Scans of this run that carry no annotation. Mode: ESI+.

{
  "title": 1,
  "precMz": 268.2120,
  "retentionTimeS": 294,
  "peak_mz": [86.059, 132.089, 145.107, 159.116, 160.985, 163.110, 183.118, 185.139, 195.073, 199.115, 201.126, 203.084, 211.053, 211.144, 214.101, 225.107, 226.045, 227.094, 228.229, 228.811, 229.061, 250.145, 251.114, 251.172, 252.078, 253.158, 253.200, 268.210],
  "ab": [86, 58, 55, 41, 80, 50, 58, 39, 45, 36, 46, 36, 39, 61, 81, 49, 43, 44, 46, 39, 100, 51, 46, 40, 39, 43, 80, 41]
}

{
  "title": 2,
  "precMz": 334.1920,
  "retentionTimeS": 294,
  "peak_mz": [107.087, 135.120, 163.112, 193.030, 198.943, 211.001, 216.241, 224.124, 225.126, 251.041, 253.047, 253.058, 253.106, 255.033, 255.070, 266.125, 267.182, 292.112, 293.129, 293.148, 293.168, 294.050, 297.090, 297.176, 297.204, 315.171, 319.150, 319.185],
  "ab": [21, 13, 27, 17, 17, 10, 10, 87, 11, 13, 32, 25, 16, 16, 15, 10, 11, 10, 13, 14, 10, 19, 100, 15, 12, 10, 12, 34]
}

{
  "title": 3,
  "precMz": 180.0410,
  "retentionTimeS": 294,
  "peak_mz": [55.935, 57.935, 91.051, 96.961, 97.970, 98.962, 99.960, 100.958, 101.958, 114.969, 116.972, 128.949, 137.044, 137.987, 138.992, 139.989, 141.984, 152.066, 152.078, 153.032, 153.071, 154.088, 165.072, 166.082, 178.077],
  "ab": [4, 3, 3, 46, 15, 100, 5, 43, 5, 3, 3, 5, 7, 24, 2, 53, 18, 6, 11, 3, 2, 3, 3, 3, 2]
}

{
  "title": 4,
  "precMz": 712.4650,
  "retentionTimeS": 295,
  "peak_mz": [215.131, 234.031, 245.187, 252.077, 254.056, 264.077, 266.050, 266.064, 267.064, 281.951, 299.092, 332.138, 348.133, 349.143, 365.153, 367.158, 383.150, 384.166, 385.167, 386.166, 387.169, 388.167, 449.057, 473.942, 495.156, 595.339, 634.184, 694.388],
  "ab": [5, 12, 9, 6, 12, 10, 6, 6, 40, 8, 7, 10, 9, 13, 7, 27, 6, 8, 100, 14, 40, 5, 5, 7, 7, 7, 5, 9]
}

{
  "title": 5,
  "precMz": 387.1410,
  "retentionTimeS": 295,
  "peak_mz": [95.086, 121.103, 225.112, 227.037, 241.085, 243.961, 259.074, 284.075, 288.984, 300.117, 305.139, 314.098, 324.998, 327.114, 330.124, 330.169, 331.144, 345.115, 345.264, 347.130, 347.154, 348.146, 348.168, 349.145, 349.193, 349.223, 350.140, 369.130],
  "ab": [4, 4, 5, 3, 4, 24, 8, 3, 5, 7, 4, 4, 8, 5, 5, 4, 12, 6, 8, 17, 8, 16, 5, 100, 11, 4, 10, 6]
}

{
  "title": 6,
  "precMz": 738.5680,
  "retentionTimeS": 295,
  "peak_mz": [81.074, 147.050, 175.156, 194.121, 247.208, 262.236, 264.022, 303.985, 304.256, 317.247, 325.117, 335.178, 349.146, 385.176, 387.171, 387.948, 408.123, 409.213, 441.451, 495.285, 506.840, 546.357, 597.488, 598.490, 599.497, 600.512, 615.668, 657.099],
  "ab": [5, 4, 6, 6, 4, 4, 4, 8, 5, 15, 4, 4, 7, 4, 4, 4, 5, 5, 7, 4, 7, 4, 100, 40, 10, 5, 4, 5]
}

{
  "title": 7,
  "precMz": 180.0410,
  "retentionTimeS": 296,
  "peak_mz": [96.962, 97.968, 98.962, 100.958, 116.973, 118.967, 128.950, 137.987, 139.989, 140.991, 141.961, 141.985, 153.070, 168.092],
  "ab": [45, 10, 100, 47, 4, 3, 3, 20, 44, 4, 3, 18, 2, 3]
}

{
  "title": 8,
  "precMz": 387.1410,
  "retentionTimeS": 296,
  "peak_mz": [91.056, 133.976, 182.110, 214.031, 223.081, 240.051, 241.051, 244.138, 253.052, 305.140, 309.163, 327.180, 329.120, 331.141, 338.033, 345.139, 345.162, 346.120, 347.130, 347.155, 348.134, 348.152, 349.148, 349.206, 350.144, 351.172, 369.185, 372.284],
  "ab": [2, 6, 3, 4, 2, 3, 3, 5, 2, 4, 14, 4, 6, 7, 2, 5, 2, 4, 13, 8, 22, 13, 100, 6, 14, 3, 3, 4]
}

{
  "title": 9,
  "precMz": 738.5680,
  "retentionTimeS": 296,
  "peak_mz": [79.054, 81.069, 131.085, 145.096, 175.151, 306.288, 317.249, 337.273, 349.141, 397.253, 409.185, 444.996, 452.687, 467.248, 568.072, 597.486, 597.628, 598.489, 599.502, 616.051, 617.000, 622.265, 628.389, 677.927, 679.239, 698.319, 699.821, 721.329],
  "ab": [5, 4, 5, 3, 4, 3, 9, 11, 6, 3, 4, 3, 4, 5, 4, 100, 3, 61, 8, 6, 4, 3, 4, 3, 3, 10, 4, 3]
}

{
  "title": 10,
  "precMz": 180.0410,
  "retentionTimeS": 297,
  "peak_mz": [55.934, 96.961, 97.967, 98.962, 99.016, 99.959, 99.968, 100.957, 108.022, 116.974, 128.952, 137.987, 139.989, 140.992, 141.984, 168.088],
  "ab": [2, 41, 9, 100, 2, 2, 3, 34, 4, 2, 7, 12, 54, 2, 16, 3]
}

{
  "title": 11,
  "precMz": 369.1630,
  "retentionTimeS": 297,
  "peak_mz": [151.080, 199.114, 215.057, 222.109, 240.069, 244.791, 253.095, 263.960, 280.090, 283.269, 286.096, 309.177, 316.208, 323.180, 327.073, 327.155, 328.129, 328.175, 329.119, 329.144, 330.130, 330.169, 331.009, 331.131, 331.151, 351.173, 353.189, 369.166],
  "ab": [17, 18, 16, 16, 28, 21, 19, 22, 16, 20, 31, 19, 31, 35, 38, 100, 17, 51, 31, 25, 29, 21, 20, 29, 36, 21, 19, 31]
}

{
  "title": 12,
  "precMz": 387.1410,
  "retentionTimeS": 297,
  "peak_mz": [173.074, 181.032, 188.024, 209.098, 246.043, 256.042, 262.062, 281.195, 299.202, 300.124, 303.097, 309.165, 311.116, 329.995, 330.128, 331.134, 331.157, 334.194, 345.207, 346.138, 347.116, 347.151, 347.186, 348.145, 349.148, 350.152, 370.140, 371.249],
  "ab": [5, 4, 4, 5, 5, 3, 7, 6, 4, 4, 4, 8, 5, 4, 7, 4, 4, 4, 4, 5, 5, 15, 5, 33, 100, 9, 5, 7]
}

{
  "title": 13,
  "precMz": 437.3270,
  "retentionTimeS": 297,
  "peak_mz": [81.073, 97.101, 109.102, 133.103, 145.103, 211.065, 211.149, 237.155, 256.901, 270.044, 323.176, 342.170, 352.197, 355.150, 357.155, 365.285, 395.150, 396.172, 396.195, 396.230, 396.264, 397.184, 398.161, 399.170, 405.237, 419.237, 421.290, 422.302],
  "ab": [40, 44, 42, 40, 37, 27, 36, 28, 37, 41, 38, 37, 27, 54, 47, 63, 49, 100, 45, 30, 57, 28, 86, 30, 50, 30, 95, 53]
}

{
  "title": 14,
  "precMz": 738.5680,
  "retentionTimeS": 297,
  "peak_mz": [119.085, 128.063, 212.071, 261.223, 298.333, 313.171, 317.250, 335.263, 337.107, 362.011, 395.161, 425.184, 438.277, 439.092, 462.104, 484.243, 492.992, 522.515, 528.853, 544.315, 555.369, 597.486, 598.492, 598.514, 599.494, 623.195, 680.184, 697.177],
  "ab": [5, 4, 3, 4, 4, 5, 5, 5, 3, 3, 3, 3, 3, 3, 3, 3, 3, 5, 4, 3, 3, 100, 27, 7, 27, 3, 4, 3]
}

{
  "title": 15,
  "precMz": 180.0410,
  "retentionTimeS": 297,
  "peak_mz": [55.935, 57.934, 93.969, 96.962, 97.967, 97.975, 98.962, 99.960, 100.957, 114.968, 114.976, 116.973, 129.954, 137.989, 139.055, 139.989, 140.993, 141.075, 141.958, 141.983, 153.075],
  "ab": [2, 4, 2, 52, 19, 8, 100, 4, 41, 3, 2, 5, 3, 32, 2, 80, 5, 3, 3, 19, 2]
}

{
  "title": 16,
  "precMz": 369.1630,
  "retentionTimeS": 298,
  "peak_mz": [77.043, 179.054, 213.107, 228.042, 262.184, 269.179, 281.091, 286.974, 295.169, 316.212, 318.202, 322.049, 324.095, 327.070, 327.088, 327.153, 327.177, 329.086, 329.137, 330.118, 331.072, 331.148, 333.169, 351.097, 351.175, 352.201, 353.203, 369.162],
  "ab": [19, 16, 20, 16, 17, 17, 28, 19, 24, 15, 35, 16, 15, 22, 19, 100, 20, 23, 36, 30, 27, 46, 35, 18, 19, 20, 20, 34]
}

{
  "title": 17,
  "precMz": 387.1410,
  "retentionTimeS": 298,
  "peak_mz": [83.047, 134.989, 165.095, 182.035, 189.089, 196.008, 211.152, 232.137, 242.879, 261.132, 305.088, 307.033, 317.082, 320.156, 330.121, 345.160, 345.202, 346.128, 347.120, 347.139, 347.184, 348.144, 349.144, 349.180, 350.143, 350.160, 351.214, 370.123],
  "ab": [4, 5, 5, 4, 4, 5, 6, 5, 4, 4, 5, 4, 6, 5, 5, 7, 5, 12, 5, 11, 7, 43, 100, 13, 14, 4, 4, 5]
}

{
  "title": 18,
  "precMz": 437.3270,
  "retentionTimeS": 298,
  "peak_mz": [121.102, 189.129, 189.162, 213.166, 226.887, 245.304, 266.183, 281.091, 303.235, 337.217, 347.117, 349.159, 354.806, 355.243, 362.165, 377.171, 393.229, 395.139, 396.161, 396.179, 396.249, 396.269, 397.132, 399.045, 399.133, 419.333, 421.185, 437.324],
  "ab": [37, 33, 29, 34, 27, 28, 27, 29, 32, 26, 26, 49, 26, 41, 28, 27, 73, 34, 34, 92, 30, 30, 32, 33, 41, 78, 44, 100]
}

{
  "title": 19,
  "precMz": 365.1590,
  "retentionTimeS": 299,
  "peak_mz": [131.051, 162.006, 185.133, 222.111, 229.240, 254.102, 281.131, 283.104, 285.065, 301.163, 301.181, 303.198, 309.133, 316.204, 319.194, 324.100, 325.123, 325.149, 325.174, 326.136, 327.085, 327.141, 327.162, 329.168, 346.069, 347.221, 348.218, 349.194],
  "ab": [17, 19, 19, 20, 20, 22, 41, 30, 25, 39, 27, 19, 17, 53, 19, 28, 52, 35, 37, 24, 47, 100, 97, 19, 23, 19, 23, 29]
}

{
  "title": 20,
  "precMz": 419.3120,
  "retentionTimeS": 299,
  "peak_mz": [119.084, 133.102, 145.100, 159.119, 201.163, 213.163, 239.182, 295.073, 331.149, 333.168, 335.129, 337.193, 339.293, 362.184, 363.173, 374.155, 377.188, 377.225, 379.016, 379.166, 379.204, 379.264, 380.131, 380.159, 381.133, 381.170, 395.301, 401.324],
  "ab": [58, 34, 46, 100, 28, 47, 28, 26, 28, 54, 29, 36, 47, 36, 35, 28, 70, 39, 32, 39, 55, 36, 37, 47, 44, 32, 32, 85]
}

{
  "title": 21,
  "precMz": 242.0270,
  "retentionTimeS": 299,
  "peak_mz": [95.088, 117.076, 137.056, 142.075, 155.088, 159.114, 159.129, 161.129, 163.005, 168.086, 183.079, 183.087, 183.118, 184.120, 194.001, 199.110, 200.070, 203.065, 210.051, 213.106, 223.080, 226.103, 227.055, 227.105],
  "ab": [20, 27, 64, 31, 26, 23, 41, 33, 26, 25, 100, 61, 36, 19, 21, 35, 27, 33, 25, 25, 22, 38, 33, 22]
}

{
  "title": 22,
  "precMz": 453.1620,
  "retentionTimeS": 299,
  "peak_mz": [95.084, 103.062, 149.022, 155.070, 177.129, 187.107, 193.039, 193.050, 227.185, 237.077, 281.099, 298.120, 329.136, 352.135, 355.178, 365.172, 371.166, 392.236, 409.148, 412.261, 414.145, 415.062, 415.140, 415.171, 435.343, 437.259, 437.306, 437.339],
  "ab": [11, 12, 19, 100, 15, 16, 16, 47, 13, 94, 19, 12, 17, 19, 15, 17, 14, 15, 27, 11, 24, 15, 12, 30, 11, 11, 11, 14]
}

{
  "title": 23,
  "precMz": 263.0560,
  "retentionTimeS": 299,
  "peak_mz": [119.088, 122.096, 139.028, 149.024, 163.993, 167.030, 169.013, 179.068, 181.078, 193.036, 195.118, 204.953, 207.026, 207.055, 214.159, 221.070, 222.117, 223.052, 223.070, 223.904, 224.066, 224.959, 225.069, 226.077, 238.125, 243.082, 247.151, 247.164],
  "ab": [4, 4, 3, 5, 5, 3, 4, 4, 8, 4, 3, 5, 3, 6, 4, 4, 9, 10, 7, 3, 8, 3, 100, 6, 3, 3, 13, 12]
}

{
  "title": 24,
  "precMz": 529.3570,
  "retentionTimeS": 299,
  "peak_mz": [187.078, 195.058, 202.001, 235.180, 237.147, 277.017, 308.079, 341.089, 361.195, 372.192, 388.171, 396.200, 397.164, 404.659, 424.168, 447.303, 448.299, 472.270, 475.401, 489.122, 491.206, 491.237, 491.372, 496.252, 511.336, 512.256, 513.270, 513.301],
  "ab": [47, 68, 45, 42, 36, 33, 44, 41, 32, 57, 67, 63, 37, 45, 34, 40, 52, 44, 34, 33, 32, 79, 100, 36, 36, 38, 33, 53]
}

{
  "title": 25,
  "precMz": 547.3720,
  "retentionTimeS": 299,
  "peak_mz": [214.021, 235.094, 293.172, 336.677, 360.145, 383.150, 384.074, 387.030, 417.067, 426.977, 444.044, 445.283, 451.225, 456.188, 463.273, 463.306, 485.255, 503.254, 504.265, 507.158, 508.276, 509.091, 509.253, 529.303, 530.333, 531.191, 531.255, 533.279],
  "ab": [35, 23, 52, 26, 24, 26, 25, 28, 49, 23, 22, 100, 43, 28, 33, 35, 43, 33, 29, 36, 25, 63, 59, 24, 27, 35, 40, 57]
}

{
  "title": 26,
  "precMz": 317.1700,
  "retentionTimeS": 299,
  "peak_mz": [60.046, 97.100, 147.083, 197.133, 209.141, 222.181, 223.159, 233.903, 234.066, 236.914, 252.274, 253.157, 256.050, 264.263, 264.278, 270.275, 275.171, 277.140, 278.144, 279.093, 282.278, 283.282, 300.163, 300.291, 301.289, 301.303, 303.095, 317.171],
  "ab": [8, 5, 10, 9, 7, 6, 5, 5, 5, 6, 6, 9, 5, 15, 15, 12, 11, 42, 5, 7, 100, 37, 8, 96, 24, 11, 8, 42]
}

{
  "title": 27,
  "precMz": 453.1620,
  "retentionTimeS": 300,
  "peak_mz": [137.100, 149.997, 151.152, 155.067, 158.109, 163.114, 170.159, 205.122, 210.026, 215.105, 237.081, 244.061, 256.191, 315.159, 336.168, 353.161, 373.118, 393.193, 409.156, 411.170, 413.122, 413.155, 413.266, 415.061, 434.301, 435.286, 437.337, 453.157],
  "ab": [23, 23, 21, 100, 20, 20, 33, 20, 31, 20, 62, 28, 31, 32, 20, 44, 28, 20, 30, 20, 49, 29, 22, 39, 23, 38, 29, 39]
}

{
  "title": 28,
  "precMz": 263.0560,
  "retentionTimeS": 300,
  "peak_mz": [81.071, 96.083, 100.114, 110.092, 133.109, 156.092, 160.960, 175.072, 181.105, 204.952, 205.075, 219.153, 223.063, 224.027, 224.060, 225.069, 226.073, 232.028, 243.101, 247.146, 247.166, 249.193],
  "ab": [11, 11, 6, 5, 6, 11, 9, 7, 5, 9, 8, 9, 14, 9, 14, 100, 9, 10, 9, 7, 6, 6]
}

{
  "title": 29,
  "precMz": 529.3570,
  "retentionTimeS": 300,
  "peak_mz": [95.087, 121.054, 157.079, 177.182, 198.017, 207.077, 218.170, 225.004, 303.158, 333.175, 349.105, 350.114, 396.177, 404.072, 437.121, 447.231, 447.318, 451.188, 457.229, 469.301, 470.283, 482.321, 483.275, 486.269, 501.385, 511.323, 512.270, 524.134],
  "ab": [46, 100, 24, 24, 32, 29, 36, 40, 43, 30, 83, 24, 26, 24, 31, 33, 28, 27, 54, 24, 42, 24, 49, 25, 24, 80, 30, 26]
}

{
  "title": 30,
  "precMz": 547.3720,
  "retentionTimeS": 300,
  "peak_mz": [155.060, 168.081, 187.039, 211.099, 214.135, 263.866, 275.099, 288.157, 304.113, 323.124, 335.191, 353.233, 373.112, 380.165, 385.155, 415.039, 433.054, 448.156, 460.032, 477.132, 507.191, 527.269, 528.165, 529.278, 530.309, 532.265, 534.965, 545.328],
  "ab": [40, 37, 31, 35, 59, 49, 32, 30, 29, 34, 35, 41, 43, 44, 49, 36, 52, 38, 76, 58, 31, 71, 35, 29, 37, 29, 100, 33]
}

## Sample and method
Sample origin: Lecanicillium psalliotae
Mass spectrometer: Xevo TQ MS
Strain: H35
Medium: brown rice
Dataset: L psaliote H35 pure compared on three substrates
